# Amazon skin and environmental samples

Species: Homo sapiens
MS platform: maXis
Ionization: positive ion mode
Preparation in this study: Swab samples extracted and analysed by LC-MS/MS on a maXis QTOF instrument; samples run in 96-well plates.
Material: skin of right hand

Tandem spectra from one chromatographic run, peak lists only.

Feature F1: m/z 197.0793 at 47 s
strong (>30%): 81.0287 128.0250 137.0627 140.0336 141.0541 145.0509 159.9684 164.0370 192.0483 197.0809

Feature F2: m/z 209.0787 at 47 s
strong (>30%): 81.0734 95.0522 167.0665 168.0795 177.0545 209.0801
medium (5-30%): 151.0495 166.9807 191.0413 191.1017

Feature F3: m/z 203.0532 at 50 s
strong (>30%): 203.0530
medium (5-30%): 101.0626 108.0905 121.1031 157.0399 170.0594 182.0517 182.0785 185.0737 188.0742

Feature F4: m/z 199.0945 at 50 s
strong (>30%): 141.0540 199.0962
medium (5-30%): 111.0818 119.0228 159.0037 160.0387 164.0777 169.0395 170.0153 191.0411

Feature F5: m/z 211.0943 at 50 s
strong (>30%): 166.0366 211.0958
medium (5-30%): 99.0432 99.0854 113.1057 124.9996 140.9855 179.0572 193.0136 195.1068

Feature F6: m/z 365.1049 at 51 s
strong (>30%): 185.0389 365.1050
medium (5-30%): 183.0347 183.0992 203.0519 204.0546 205.0845 219.1446 235.0623 253.0317

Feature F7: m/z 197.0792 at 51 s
strong (>30%): 92.0012 110.0525 111.0098 151.0410 170.9836 197.0800
medium (5-30%): 109.0662 153.0866 172.0484 187.0668

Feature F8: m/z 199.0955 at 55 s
strong (>30%): 183.0969 199.0947
medium (5-30%): 83.0499 93.0090 95.0883 113.0087 135.0493 139.1108 140.0267 156.1149

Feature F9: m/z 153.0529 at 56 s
strong (>30%): 94.0375 95.0531 106.0665 109.1079 111.0099 111.0393 131.0389 134.0600 137.1039 153.0544

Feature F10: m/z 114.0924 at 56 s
strong (>30%): 114.0916
medium (5-30%): 96.0843 97.0704

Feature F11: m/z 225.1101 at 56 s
strong (>30%): 225.1098
medium (5-30%): 98.9562 98.9880 124.1212 131.0889 137.1039 141.9601 162.9264 175.0052 209.1094

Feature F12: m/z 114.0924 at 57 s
strong (>30%): 114.0914
medium (5-30%): 85.0685 94.0452
weak (<5%): 97.0623

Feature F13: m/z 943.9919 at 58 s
strong (>30%): 943.9885
medium (5-30%): 145.0463 205.0671 336.8220 355.0905 394.1121 438.9245 463.1099 529.1624 896.3417

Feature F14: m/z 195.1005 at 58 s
strong (>30%): 110.0114 113.0594 146.0705 153.0547 158.0608 174.0336 175.0632 177.0962 178.0613 178.0852

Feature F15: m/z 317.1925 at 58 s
strong (>30%): 157.0849
medium (5-30%): 133.0697 143.0944 150.9886 158.0905 181.0849 183.0997 191.0607 300.0805 317.1934

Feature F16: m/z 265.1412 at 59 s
strong (>30%): 223.1508 265.1446
medium (5-30%): 106.0522 135.1001 167.0143 181.0903 192.0127 209.0951 245.0573 246.0573

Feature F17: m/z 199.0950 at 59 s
strong (>30%): 199.0962
medium (5-30%): 95.0493 135.0769 139.0481 141.0526 163.0710 180.0724 180.0957 181.1310 190.0234

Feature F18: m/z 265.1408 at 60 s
strong (>30%): 101.0956 153.0967 190.0562 204.9930 207.0990 227.0400 251.1444 265.1407
medium (5-30%): 109.0477 249.1490

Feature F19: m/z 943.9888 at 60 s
strong (>30%): 157.0825 213.0721 241.0746 365.1073 445.0347 501.1933 595.1028 695.2828 765.0875 943.9897

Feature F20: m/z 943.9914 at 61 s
strong (>30%): 943.9861
medium (5-30%): 173.0592 257.1086 283.0917 322.9037 365.1081 399.2314 527.0195 541.0450 768.9965

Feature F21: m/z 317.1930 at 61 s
strong (>30%): 157.0838 183.0992
medium (5-30%): 158.0907 181.0859 187.0833 199.1061 203.0495 213.1040 227.0459 278.1862

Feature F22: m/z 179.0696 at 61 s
strong (>30%): 91.0560 106.0009 121.0638 137.0619 138.9981 158.0457 161.0590 163.0380 168.0718 179.0713

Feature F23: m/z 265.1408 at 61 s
strong (>30%): 127.1516 147.0812 153.0548 161.0111 223.0705 249.1510 265.1403
medium (5-30%): 131.0911 169.0138 225.0721

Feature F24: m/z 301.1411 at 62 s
strong (>30%): 98.1019 102.0973 137.0596 141.0928 157.0835 169.1225 183.0990 228.0956 268.0707 301.1375

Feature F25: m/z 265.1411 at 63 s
strong (>30%): 265.1429
medium (5-30%): 109.1016 159.0094 165.0930 166.0826 170.0882 178.0533 187.1187 194.0898 221.0472

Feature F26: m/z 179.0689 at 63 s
strong (>30%): 79.0263 97.0630 143.1044 160.1043 168.0770 170.0882 171.0540 171.0852 172.0773 179.0697

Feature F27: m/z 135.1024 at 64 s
strong (>30%): 76.0384 98.0665 103.0176 113.9681 115.0487 117.0907 118.9428 119.0707 133.0376 135.1035

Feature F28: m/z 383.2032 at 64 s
strong (>30%): 157.0844 181.0831 183.1001 203.0527 205.0918 221.0778 223.0952 224.0995 225.1093 313.2011

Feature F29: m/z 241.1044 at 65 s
strong (>30%): 88.0779 181.0489 183.1008 241.1066
medium (5-30%): 153.0574 160.0540 184.0963 185.1227 199.0146 211.0746

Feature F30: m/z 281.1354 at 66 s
strong (>30%): 125.1355 149.0227 199.0650 201.0925 206.0762 247.1344 254.1464 265.1429 281.1353
medium (5-30%): 114.0891

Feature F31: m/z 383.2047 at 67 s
strong (>30%): 183.0992 223.0928 225.1111
medium (5-30%): 181.0849 184.1012 203.0562 204.0559 211.0953 221.0838 251.1245

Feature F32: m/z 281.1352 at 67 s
strong (>30%): 149.0243 165.0547 171.0826 179.1084 190.0672 200.0535 221.0785 265.0306 268.0740 281.1364

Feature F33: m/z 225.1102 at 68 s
strong (>30%): 225.1110
medium (5-30%): 109.0635 123.0824 125.0987 138.0319 151.1107 159.9694 179.1027 183.1641 209.1510

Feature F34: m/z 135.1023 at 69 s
strong (>30%): 89.0638 90.9460 92.0242 99.0275 99.9834 109.0310 115.9781 116.9844 124.0459 135.1013

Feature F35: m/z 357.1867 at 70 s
strong (>30%): 157.0853 172.0408 181.0885 183.1003 215.1083 223.0932 225.1079 227.0879 355.2833
medium (5-30%): 297.1157

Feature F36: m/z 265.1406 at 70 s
strong (>30%): 166.9886 184.0908 265.1406
medium (5-30%): 112.0807 166.0906 189.0463 200.1294 229.1036 235.1144 247.1530

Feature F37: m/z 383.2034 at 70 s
strong (>30%): 183.1001 223.0947 225.1097
medium (5-30%): 157.0890 199.0902 203.0527 225.0703 249.0694 251.1217 309.1883

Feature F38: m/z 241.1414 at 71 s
strong (>30%): 95.0897 162.0621 174.9762 181.0838 183.1022 205.1296 207.1051 211.0600 224.1615 225.0940

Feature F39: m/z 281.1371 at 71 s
strong (>30%): 97.1022 159.0394 179.0999 185.0793 221.0707 223.0942 240.0385 251.0908 275.9657 281.1367

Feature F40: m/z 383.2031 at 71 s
strong (>30%): 181.0802 183.0991 221.0753 223.0966 225.1120
medium (5-30%): 203.1725 249.1133 272.1055 302.1293 314.1543

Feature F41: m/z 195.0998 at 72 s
strong (>30%): 107.0515 143.0445 144.0592 153.0549 153.9544 167.0837 179.1054 188.0581 191.0607 195.1027

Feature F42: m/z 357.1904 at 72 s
strong (>30%): 181.0822 183.1017 199.0968
medium (5-30%): 157.0842 169.0475 182.1110 184.0975 223.0964 225.1058 355.2805

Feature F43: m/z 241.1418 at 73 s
strong (>30%): 80.9501 105.0412 147.0861 182.9973 183.0984 204.0634 218.0398 225.1511 235.9627 241.1429

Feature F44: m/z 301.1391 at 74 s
strong (>30%): 102.0956 269.9522 283.1153 285.2904 301.1399
medium (5-30%): 122.0371 209.1267 211.0833 219.0184 299.1479

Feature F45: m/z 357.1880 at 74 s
strong (>30%): 157.0831 183.1020 199.0969 223.0927 224.0771 355.2805
medium (5-30%): 123.0825 195.0659 225.1092 343.1267

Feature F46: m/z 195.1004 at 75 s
strong (>30%): 195.0973
medium (5-30%): 109.0424 156.0850 158.9718 166.0651 171.9939 174.0519 174.0755 176.0535 187.0780

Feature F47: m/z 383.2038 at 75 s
strong (>30%): 183.0983 199.0902 209.0780 221.0699 223.0937 224.0972 225.1084
medium (5-30%): 165.0879 181.0856 225.0754

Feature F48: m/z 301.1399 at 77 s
strong (>30%): 137.0614 151.0410 258.2502 301.1371
medium (5-30%): 114.9698 182.0653 208.1072 222.0887 272.1252 279.0490

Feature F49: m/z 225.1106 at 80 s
strong (>30%): 225.1093
medium (5-30%): 149.0942 159.9711 189.1257 190.9482 202.0720 207.1400 209.1239 209.1592 223.0986

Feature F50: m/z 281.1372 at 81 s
strong (>30%): 141.0930 150.0274 191.1048 259.0634 263.0367 281.1360
medium (5-30%): 174.9949 193.1190 221.0296 262.1346

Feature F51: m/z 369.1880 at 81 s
strong (>30%): 181.0832 183.0999 209.0780 211.0923
medium (5-30%): 101.0558 129.0620 184.1179 197.0759 211.0590 282.0461

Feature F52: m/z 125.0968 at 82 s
strong (>30%): 125.0976
medium (5-30%): 84.9604 88.0220 88.9514 97.0631 97.1003 107.0454 107.0877 109.0706 112.0282

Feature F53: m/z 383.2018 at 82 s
strong (>30%): 181.0862 183.0993 223.0925 225.1113
medium (5-30%): 221.0810 223.1241 224.0933 238.1145 250.1312 295.1967

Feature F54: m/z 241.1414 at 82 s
strong (>30%): 80.9465 93.0723 107.0865 113.0552 162.0952 181.0809 181.1011 183.0997 217.0518 241.1423

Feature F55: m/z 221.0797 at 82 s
strong (>30%): 108.8900 109.1028 143.0683 155.0709 157.0901 185.1080 201.1066 205.0444 207.0305 221.0777

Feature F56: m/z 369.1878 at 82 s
strong (>30%): 183.0994 184.1019 209.0775
medium (5-30%): 148.0957 191.0388 197.0794 207.0601 275.0553 289.1346 341.0053

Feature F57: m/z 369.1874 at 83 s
strong (>30%): 183.1011 209.0768
medium (5-30%): 167.0914 171.0410 182.0922 184.1050 191.0662 225.1121 232.1003 301.0800

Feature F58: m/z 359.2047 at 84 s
strong (>30%): 127.0418 183.1013 184.1003 199.0972 223.0963 225.1116 340.1760
medium (5-30%): 151.0448 160.1345 183.0619

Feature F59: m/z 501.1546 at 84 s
strong (>30%): 172.0972 183.1013 501.1545
medium (5-30%): 237.1123 273.0706 275.0650 282.0392 301.1497 302.1399 341.2769

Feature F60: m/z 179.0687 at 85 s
strong (>30%): 95.0853 123.0229 125.0332 145.0678 151.1205 155.9931 170.0545 170.0778 171.0857 179.0715

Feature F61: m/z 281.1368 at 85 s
strong (>30%): 149.0207 150.0243 170.0804 183.0995 191.0497 199.1003 201.1037 220.9852 245.1431 262.9946

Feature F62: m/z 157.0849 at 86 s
strong (>30%): 157.0849
medium (5-30%): 83.0889 88.0294 95.0504 97.0645 99.0474 113.0996 121.0989 139.0334 139.0769

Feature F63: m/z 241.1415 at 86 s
strong (>30%): 183.0997 241.1418
medium (5-30%): 84.0558 85.0777 86.1040 95.0878 123.0781 155.1080 224.1706 230.0686

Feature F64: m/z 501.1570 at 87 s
strong (>30%): 137.0620 174.1071 245.0729 267.1375 268.0546 297.1365 303.1250 325.1297 365.0075 501.1568

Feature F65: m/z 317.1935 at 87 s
strong (>30%): 151.0991 157.0840 183.1017
medium (5-30%): 183.0593 185.0758 194.0580 208.8738 268.0904 281.0786 306.0782

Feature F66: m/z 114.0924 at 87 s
strong (>30%): 114.0928
medium (5-30%): 95.0535 97.0636 102.0294
weak (<5%): 96.0805 97.0805 97.9917

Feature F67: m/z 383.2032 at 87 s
strong (>30%): 183.0997 223.0946 224.0968 225.1105
medium (5-30%): 181.0845 199.0651 211.0632 224.0496 225.0794 381.2116

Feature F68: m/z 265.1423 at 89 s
strong (>30%): 106.0501 114.0657 146.1209 177.1314 183.0966 197.0674 201.0981 207.0247 207.0934 258.1586

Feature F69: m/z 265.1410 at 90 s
strong (>30%): 159.1197 171.0826 183.0926 193.1299 202.1396 222.1006 223.0365 231.1279 243.0634 265.1414

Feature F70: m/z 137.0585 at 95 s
strong (>30%): 94.0664 95.0891 108.9625 110.0547 117.0381 120.0162 126.0421 128.0386 137.0579
weak (<5%): 91.0655

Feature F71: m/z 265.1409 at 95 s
strong (>30%): 223.0378 265.1387
medium (5-30%): 106.0521 107.0556 109.0684 137.1061 183.0968 205.9847 207.1018 246.0790

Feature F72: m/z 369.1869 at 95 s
strong (>30%): 183.0998 184.1051 195.0618 207.0996 209.0779 209.1208 211.0959 229.0888 239.0293
medium (5-30%): 85.1033

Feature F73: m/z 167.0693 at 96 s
strong (>30%): 84.9603 109.0684 129.0189 131.9711 143.9946 145.0293 148.0278 149.0992 151.0740 167.0686

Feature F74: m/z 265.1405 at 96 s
strong (>30%): 109.0663 129.0506 139.1200 158.0757 162.9948 198.9723 208.0735 217.0339 259.7995 265.1401

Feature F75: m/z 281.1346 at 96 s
strong (>30%): 281.1377
medium (5-30%): 109.1037 115.0785 159.0795 183.0885 212.0402 246.1008 259.0406 263.1749 265.1432

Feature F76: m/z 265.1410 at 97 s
strong (>30%): 171.0873 186.0649 207.0980 225.0014 225.0312 248.1664 249.1225 249.1508 265.1416
medium (5-30%): 111.1124

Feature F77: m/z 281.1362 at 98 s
strong (>30%): 125.0419 169.0861 215.0381 215.1022 223.0910 227.2015 242.0135 265.1365 272.1053 281.1370

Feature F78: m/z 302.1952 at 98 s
strong (>30%): 137.0606 142.0948 184.1064 197.0866 208.1128 223.0168 227.1805 243.0355 285.2796 302.1986

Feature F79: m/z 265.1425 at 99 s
strong (>30%): 131.0910 152.0211 169.0525 186.0975 188.0907 197.0365 223.1089 241.0497 243.0539 247.0653

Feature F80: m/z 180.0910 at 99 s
strong (>30%): 133.0467 139.9617 149.0405 153.0941 162.0823 162.1380 166.0726 170.0781 171.0886 180.0921

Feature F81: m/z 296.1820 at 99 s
strong (>30%): 183.0989 257.2422
medium (5-30%): 118.0489 169.0482 184.1059 194.0785 239.2349 242.1002 275.2659 286.6886

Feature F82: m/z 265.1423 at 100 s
strong (>30%): 85.1014 109.1057 159.0835 197.0309 199.0592 229.1205 265.1418
medium (5-30%): 89.0619 169.0939 239.0415

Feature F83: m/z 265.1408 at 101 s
strong (>30%): 155.0757 175.0920 226.1183 265.1443
medium (5-30%): 139.0075 153.0769 183.0914 185.0630 222.1124 242.9889

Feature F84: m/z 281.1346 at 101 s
strong (>30%): 149.0229 185.0901 217.0720 281.1347
medium (5-30%): 192.0882 193.0967 207.0927 208.0843 223.0918 224.1020

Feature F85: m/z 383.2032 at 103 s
strong (>30%): 183.0987 223.0946 225.1101
medium (5-30%): 172.1086 181.0867 221.0803 224.0958 226.1134 331.0602 381.1453

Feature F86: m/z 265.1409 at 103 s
strong (>30%): 137.0946 179.0929 190.0864 242.0248 247.1436 248.1667 265.1432
medium (5-30%): 142.9827 159.1147 235.1053

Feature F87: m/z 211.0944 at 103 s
strong (>30%): 95.0659 125.0887 135.0307 143.1064 150.0983 167.0811 180.0857 181.0636 209.0792 211.0945

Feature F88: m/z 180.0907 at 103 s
strong (>30%): 100.0370 106.0091 120.0315 135.0562 159.1198 162.0967 164.0791 168.0719 171.0845 180.0905

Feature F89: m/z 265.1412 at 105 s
strong (>30%): 265.1424
medium (5-30%): 81.0741 83.0889 95.0902 159.1172 183.1076 207.0132 207.1419 223.0913 245.1039

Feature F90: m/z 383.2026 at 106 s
strong (>30%): 183.1012 223.0949 225.1095
medium (5-30%): 181.0846 184.1018 209.0782 211.0904 221.0760 226.1156 381.1880

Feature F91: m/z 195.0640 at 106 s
strong (>30%): 113.9659 122.0129 142.0618 144.9888 164.0448 164.0804 173.0697 181.9795 185.0658 195.0654

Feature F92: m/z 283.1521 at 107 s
strong (>30%): 265.1407 283.1541
medium (5-30%): 89.0638 152.0604 179.0894 219.1567 223.0983 224.0961 241.0190 281.1436

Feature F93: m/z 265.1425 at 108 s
strong (>30%): 97.0709 111.0832 177.1129 188.1726 207.0447 207.1034 219.0079 229.0996 249.1301 265.1420

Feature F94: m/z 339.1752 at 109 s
strong (>30%): 181.0847 183.0991
medium (5-30%): 112.0408 152.0703 165.0893 179.0654 184.0990 221.0820 228.0837 248.0446

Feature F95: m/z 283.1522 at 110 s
strong (>30%): 283.1497
medium (5-30%): 153.0893 178.0533 189.0806 221.2483 223.0932 225.1071 247.1562 266.1441 281.1565

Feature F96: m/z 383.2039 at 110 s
strong (>30%): 183.0993 223.0941 224.0955 225.0738 225.1105
medium (5-30%): 181.0827 209.0818 227.0904 243.0670 383.2003

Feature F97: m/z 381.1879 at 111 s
strong (>30%): 181.0854 183.0982 223.0957 225.1103
medium (5-30%): 209.0832 217.0721 221.0766 233.0644 237.0235 379.1801

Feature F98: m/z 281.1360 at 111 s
strong (>30%): 149.0219 265.1425 281.1370
medium (5-30%): 109.0663 173.0488 178.0878 183.1030 211.0543 223.0948 237.0939

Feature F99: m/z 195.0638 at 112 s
strong (>30%): 99.0453 114.0211 129.0484 131.0889 149.1301 152.9663 159.0972 174.0545 179.0734 195.0644

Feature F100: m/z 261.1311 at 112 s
strong (>30%): 261.1323
medium (5-30%): 101.0630 125.0649 133.1041 139.0761 169.0880 181.0768 225.1508 227.1672 242.1066
